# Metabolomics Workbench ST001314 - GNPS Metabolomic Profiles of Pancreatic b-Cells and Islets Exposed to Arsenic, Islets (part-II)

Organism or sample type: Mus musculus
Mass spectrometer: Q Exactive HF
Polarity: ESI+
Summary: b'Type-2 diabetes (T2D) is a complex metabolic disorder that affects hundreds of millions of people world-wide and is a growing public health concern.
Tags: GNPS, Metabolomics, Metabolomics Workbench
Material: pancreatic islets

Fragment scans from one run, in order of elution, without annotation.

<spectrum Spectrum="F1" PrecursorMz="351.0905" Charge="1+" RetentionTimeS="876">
<peak_mz>71.086 90.976 95.086 96.976 130.940 191.017 202.874 204.086 218.868 220.130 220.884 258.863 276.867 319.227 322.923 323.918 337.193 351.090</peak_mz>
<I>1 3 1 1 1 2 2 5 5 2 3 2 1 6 4 1 2 100</I>
</spectrum>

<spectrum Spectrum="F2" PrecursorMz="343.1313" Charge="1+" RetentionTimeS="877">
<peak_mz>84.960 133.033 161.029 240.232 249.182 293.178 297.872 311.190 315.881 325.204 329.199 329.901 343.130</peak_mz>
<I>2 1 8 8 1 17 2 37 4 3 30 3 100</I>
</spectrum>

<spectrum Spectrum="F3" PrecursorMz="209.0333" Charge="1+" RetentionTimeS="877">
<peak_mz>84.960 98.987 100.958 102.970 120.981 144.984 162.959 162.995 177.010</peak_mz>
<I>100 4 5 14 3 7 4 25 6</I>
</spectrum>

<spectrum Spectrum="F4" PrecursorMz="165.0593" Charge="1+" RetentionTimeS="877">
<peak_mz>56.965 58.943 69.983 70.980 74.938 75.945 84.960 87.994 88.990 91.940 92.948 102.009 102.970 103.006 104.948 105.966 106.004 106.964 107.000 116.986 118.964 119.019 120.020 120.944 120.981 121.016 122.958 125.039 134.036 134.960 134.996 135.032 138.031 138.953 139.027 152.969</peak_mz>
<I>6 3 6 11 4 3 100 7 8 12 6 11 13 5 49 6 7 49 4 7 4 10 61 6 8 30 8 4 9 4 7 4 12 6 6 12</I>
</spectrum>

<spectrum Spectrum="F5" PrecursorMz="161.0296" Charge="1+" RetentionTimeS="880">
<peak_mz>96.938 97.003 113.019 114.948 115.014 119.017 127.034 129.030 132.959 133.025 146.973 147.015 147.040</peak_mz>
<I>10 5 12 5 100 4 43 98 5 14 7 7 10</I>
</spectrum>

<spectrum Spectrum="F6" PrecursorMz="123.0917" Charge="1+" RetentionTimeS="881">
<peak_mz>59.930 60.938 76.933 77.941 80.050 81.070 83.060 90.948 93.936 94.944 95.085 95.951 106.943 108.959 109.967 118.944 120.959 123.094</peak_mz>
<I>5 5 3 4 1 3 1 1 8 4 1 2 39 21 3 1 3 100</I>
</spectrum>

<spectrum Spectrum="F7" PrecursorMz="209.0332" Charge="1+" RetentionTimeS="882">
<peak_mz>84.960 98.986 100.958 102.970 120.981 144.984 162.960 162.995 177.011 181.002</peak_mz>
<I>100 3 5 16 4 8 4 24 7 3</I>
</spectrum>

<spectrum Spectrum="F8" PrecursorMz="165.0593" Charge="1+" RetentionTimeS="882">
<peak_mz>56.965 58.943 69.983 70.980 74.937 75.945 84.960 87.994 88.953 88.990 91.940 92.948 102.009 102.970 103.006 104.948 105.965 106.004 106.964 107.000 116.986 118.963 119.019 120.020 120.943 120.980 121.016 122.959 134.036 134.959 134.996 135.031 138.031 138.953 139.027 152.969</peak_mz>
<I>6 4 7 12 4 4 100 7 4 7 14 6 13 12 6 53 6 7 52 4 8 5 11 62 6 9 30 8 9 4 7 4 13 7 6 12</I>
</spectrum>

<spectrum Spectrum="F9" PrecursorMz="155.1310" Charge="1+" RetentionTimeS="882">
<peak_mz>60.081 95.008 99.003 106.944 108.959 108.990 113.019 118.942 120.959 122.975 123.004 124.954 127.034 136.954 141.014</peak_mz>
<I>38 6 10 36 38 4 100 3 5 9 10 5 13 4 55</I>
</spectrum>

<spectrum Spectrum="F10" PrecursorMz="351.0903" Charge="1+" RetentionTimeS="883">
<peak_mz>70.022 81.103 90.977 136.149 145.066 149.023 172.119 191.015 202.870 204.089 218.868 220.884 258.862 274.976 276.870 282.910 308.899 319.226 322.921 351.090</peak_mz>
<I>2 2 4 2 2 5 2 2 2 6 6 3 3 2 3 2 3 11 6 100</I>
</spectrum>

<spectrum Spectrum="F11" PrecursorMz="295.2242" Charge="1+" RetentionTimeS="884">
<peak_mz>54.937 60.081 84.960 90.976 158.963 174.900 180.889 192.909 201.864 204.085 208.882 213.884 220.905 226.893 236.878 248.901 250.897 254.887 262.917 266.912 268.902 269.875 277.213 280.919 281.911 295.227</peak_mz>
<I>4 87 11 4 3 12 3 9 3 3 8 4 3 6 8 20 8 7 4 12 6 3 5 5 6 100</I>
</spectrum>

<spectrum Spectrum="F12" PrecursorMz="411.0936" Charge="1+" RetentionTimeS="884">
<peak_mz>343.131 396.074 411.093</peak_mz>
<I>10 1 100</I>
</spectrum>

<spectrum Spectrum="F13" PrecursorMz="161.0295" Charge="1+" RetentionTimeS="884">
<peak_mz>96.938 97.004 113.019 114.949 115.015 119.017 127.035 129.030 132.958 133.025 146.974 147.015 147.041</peak_mz>
<I>11 5 13 6 100 5 42 93 5 12 8 8 9</I>
</spectrum>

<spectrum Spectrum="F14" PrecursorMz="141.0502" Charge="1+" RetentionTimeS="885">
<peak_mz>95.008 96.963 113.019 123.056 125.039 127.034</peak_mz>
<I>5 7 67 4 4 100</I>
</spectrum>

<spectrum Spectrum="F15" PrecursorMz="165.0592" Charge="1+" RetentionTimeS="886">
<peak_mz>56.965 58.943 69.983 70.980 74.937 75.945 84.960 87.994 88.990 91.940 92.948 102.009 102.970 103.006 104.948 105.965 106.004 106.964 107.000 116.986 118.963 119.019 120.020 120.943 120.980 121.016 122.958 132.942 134.036 134.959 134.996 135.032 138.030 138.953 139.027 152.969</peak_mz>
<I>7 4 6 12 5 4 100 9 9 14 7 11 14 6 55 6 10 57 6 8 5 12 73 6 11 32 10 4 11 4 7 6 16 8 8 12</I>
</spectrum>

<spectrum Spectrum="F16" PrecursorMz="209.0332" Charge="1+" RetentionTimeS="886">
<peak_mz>84.960 98.987 100.958 102.970 120.981 144.984 162.959 162.995 177.010 181.004</peak_mz>
<I>100 3 5 13 3 7 4 24 6 3</I>
</spectrum>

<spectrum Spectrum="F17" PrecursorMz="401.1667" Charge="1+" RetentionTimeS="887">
<peak_mz>80.948 84.959 216.826 337.122 343.130 355.122 373.134 373.232 387.145 391.027 391.145 392.143</peak_mz>
<I>6 3 4 9 45 19 83 5 15 4 100 5</I>
</spectrum>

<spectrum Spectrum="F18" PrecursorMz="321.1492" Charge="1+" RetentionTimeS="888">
<peak_mz>68.100 84.960 173.078 184.889 229.111 247.122 261.135 265.132 265.916 275.113 293.128 306.963 321.153</peak_mz>
<I>2 5 8 3 3 12 3 4 4 4 4 2 100</I>
</spectrum>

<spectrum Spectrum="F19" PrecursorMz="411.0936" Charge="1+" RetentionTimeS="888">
<peak_mz>211.072 298.104 343.131 343.226 344.134 365.135 379.251 388.220 411.093</peak_mz>
<I>3 2 31 1 2 1 7 2 100</I>
</spectrum>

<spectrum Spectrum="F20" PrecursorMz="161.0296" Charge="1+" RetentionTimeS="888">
<peak_mz>96.938 97.004 113.019 114.948 115.015 119.017 127.035 129.030 132.959 133.025 146.974 147.015 147.041</peak_mz>
<I>10 4 12 6 100 4 41 96 6 12 8 6 8</I>
</spectrum>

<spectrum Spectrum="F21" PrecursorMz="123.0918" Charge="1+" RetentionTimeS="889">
<peak_mz>59.930 60.939 76.933 77.940 80.049 81.070 83.060 90.949 93.936 94.944 95.085 95.951 106.943 107.945 108.959 109.966 118.943 120.959 123.094</peak_mz>
<I>5 5 2 4 1 3 1 1 7 4 1 3 39 1 20 3 2 4 100</I>
</spectrum>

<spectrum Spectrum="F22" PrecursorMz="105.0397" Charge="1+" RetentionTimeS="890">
<peak_mz>60.045 70.065 88.076 91.056</peak_mz>
<I>10 60 100 7</I>
</spectrum>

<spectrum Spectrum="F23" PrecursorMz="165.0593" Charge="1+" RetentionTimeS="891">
<peak_mz>56.965 58.943 69.983 70.980 74.938 75.945 84.960 87.994 88.953 88.990 91.940 92.948 102.009 102.970 103.006 104.948 105.965 106.004 106.964 107.000 116.986 118.964 119.019 120.020 120.944 120.980 121.016 122.958 134.036 134.959 134.996 135.032 138.030 138.953 139.027 152.969</peak_mz>
<I>7 4 8 13 6 5 100 8 4 9 14 7 14 13 7 58 6 8 58 6 8 5 12 73 6 9 33 9 9 4 6 5 15 7 7 14</I>
</spectrum>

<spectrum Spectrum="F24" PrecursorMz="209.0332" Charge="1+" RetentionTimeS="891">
<peak_mz>84.960 98.987 100.958 102.970 120.981 144.985 162.959 162.996 177.007 181.004</peak_mz>
<I>100 4 5 15 3 7 5 24 6 3</I>
</spectrum>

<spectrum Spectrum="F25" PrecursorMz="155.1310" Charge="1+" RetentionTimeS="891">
<peak_mz>60.081 80.993 95.008 99.003 106.943 108.959 108.990 113.019 118.942 120.959 122.975 123.003 124.954 127.002 127.034 136.954 141.014</peak_mz>
<I>40 3 7 10 37 42 4 100 4 6 10 10 6 3 16 4 58</I>
</spectrum>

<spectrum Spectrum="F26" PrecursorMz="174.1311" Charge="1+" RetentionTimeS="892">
<peak_mz>57.070 81.945 84.944 88.022 96.964 98.959 100.938 114.965 116.967 117.966 118.067 118.963 122.010 128.934 130.982 131.982 132.081 132.979 142.949 145.089 145.998 146.995 157.999 158.096 159.015 159.104 160.014 160.961 161.010 174.128</peak_mz>
<I>1 1 3 2 2 31 1 3 2 2 6 1 1 1 2 4 11 2 6 2 2 1 2 1 4 3 34 8 17 100</I>
</spectrum>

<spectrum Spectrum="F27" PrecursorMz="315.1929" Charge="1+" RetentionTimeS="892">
<peak_mz>57.070 60.081 84.960 106.051 111.043 140.143 184.890 187.114 232.928 268.872 282.905 285.020 301.061 315.193</peak_mz>
<I>2 3 4 1 2 4 1 2 2 2 1 1 4 100</I>
</spectrum>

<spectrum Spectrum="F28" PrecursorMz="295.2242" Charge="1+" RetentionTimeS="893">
<peak_mz>54.938 60.081 84.960 90.976 158.964 174.901 192.911 201.864 204.086 208.883 213.887 220.905 225.886 226.893 230.892 236.878 248.901 249.905 250.896 254.889 266.913 268.904 269.874 277.213 280.919 281.913</peak_mz>
<I>4 100 18 5 3 12 14 4 5 7 4 7 4 6 4 10 23 5 9 8 15 9 4 5 8 6</I>
</spectrum>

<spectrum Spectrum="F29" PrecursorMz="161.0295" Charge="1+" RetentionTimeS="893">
<peak_mz>96.937 97.004 113.019 114.949 115.014 119.017 127.034 129.030 132.959 133.025 146.974 147.015 147.041</peak_mz>
<I>12 5 13 5 100 5 42 97 5 11 7 7 8</I>
</spectrum>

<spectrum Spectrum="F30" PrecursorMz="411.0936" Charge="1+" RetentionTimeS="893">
<peak_mz>93.044 274.023 343.131 343.225 388.222 411.093</peak_mz>
<I>1 1 15 1 2 100</I>
</spectrum>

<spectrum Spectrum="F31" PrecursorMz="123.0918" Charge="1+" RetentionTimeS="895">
<peak_mz>59.930 60.938 76.933 77.941 80.049 81.070 83.061 90.949 93.936 94.943 95.086 95.951 106.943 108.959 109.966 111.946 118.943 120.960 123.093</peak_mz>
<I>5 6 2 4 1 3 2 2 7 6 2 2 38 22 3 1 1 4 100</I>
</spectrum>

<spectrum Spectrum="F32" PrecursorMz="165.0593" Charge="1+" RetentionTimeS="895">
<peak_mz>56.965 58.943 69.983 70.980 74.938 75.945 84.960 87.994 88.990 91.940 92.948 102.009 102.970 103.006 104.948 105.966 106.004 106.964 107.000 116.986 118.963 119.019 120.020 120.943 120.980 121.016 122.958 125.039 134.036 134.959 134.996 135.032 138.031 138.954 139.027 152.969</peak_mz>
<I>7 5 8 13 6 4 100 10 9 15 8 16 13 7 63 6 9 61 6 8 4 12 77 7 10 38 9 4 11 5 6 5 16 8 8 14</I>
</spectrum>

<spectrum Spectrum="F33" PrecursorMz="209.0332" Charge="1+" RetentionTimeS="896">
<peak_mz>84.960 100.958 102.970 120.981 144.984 162.959 162.995 177.008 181.002</peak_mz>
<I>100 4 13 3 8 3 23 5 3</I>
</spectrum>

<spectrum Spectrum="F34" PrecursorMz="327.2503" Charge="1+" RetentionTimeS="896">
<peak_mz>98.984 174.991 310.310 313.200 327.251</peak_mz>
<I>15 4 54 2 100</I>
</spectrum>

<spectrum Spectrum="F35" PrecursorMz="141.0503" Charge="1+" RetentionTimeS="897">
<peak_mz>82.947 95.009 96.963 99.003 113.019 127.034</peak_mz>
<I>4 8 6 4 75 100</I>
</spectrum>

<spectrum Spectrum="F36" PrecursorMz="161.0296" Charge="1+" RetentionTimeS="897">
<peak_mz>96.938 97.004 113.019 114.948 115.014 119.017 127.034 129.030 132.959 133.025 146.974 147.014 147.041</peak_mz>
<I>10 6 15 5 100 5 41 96 5 12 7 7 8</I>
</spectrum>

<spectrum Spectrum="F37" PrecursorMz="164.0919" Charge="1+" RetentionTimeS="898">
<peak_mz>55.946 56.943 68.982 72.937 74.953 86.953 86.993 87.972 88.968 90.948 99.935 101.008 102.055 102.948 103.967 104.963 105.004 105.935 117.946 118.943 118.980 119.019 122.974 131.961 132.903 132.958 133.035 135.956 137.030 149.973 150.969</peak_mz>
<I>6 6 19 11 11 7 11 16 25 9 83 47 4 4 6 49 4 7 60 8 4 100 5 27 3 18 8 11 10 14 10</I>
</spectrum>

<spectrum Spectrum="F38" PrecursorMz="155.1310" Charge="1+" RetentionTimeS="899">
<peak_mz>60.081 80.993 95.008 99.003 106.943 108.959 108.990 113.019 118.943 120.960 122.975 123.004 124.954 127.034 136.954 141.014</peak_mz>
<I>45 3 6 11 41 42 4 100 4 5 11 10 7 15 5 58</I>
</spectrum>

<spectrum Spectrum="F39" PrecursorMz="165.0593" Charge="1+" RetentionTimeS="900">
<peak_mz>56.965 58.943 69.983 70.980 74.937 75.945 84.960 87.994 88.953 88.990 91.940 92.948 102.009 102.970 103.005 104.948 105.966 106.004 106.964 107.000 116.985 118.963 119.019 120.020 120.943 120.981 121.016 122.958 134.036 134.959 134.996 135.031 138.030 138.953 139.027 152.969</peak_mz>
<I>7 4 8 14 6 4 100 10 5 10 15 7 17 13 8 66 6 8 64 6 8 5 13 80 7 10 39 10 12 4 7 5 18 7 8 14</I>
</spectrum>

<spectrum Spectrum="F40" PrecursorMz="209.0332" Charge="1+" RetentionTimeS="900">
<peak_mz>84.960 98.987 100.958 102.970 120.981 144.984 162.959 162.995 177.011 181.003</peak_mz>
<I>100 3 5 14 3 7 4 23 6 3</I>
</spectrum>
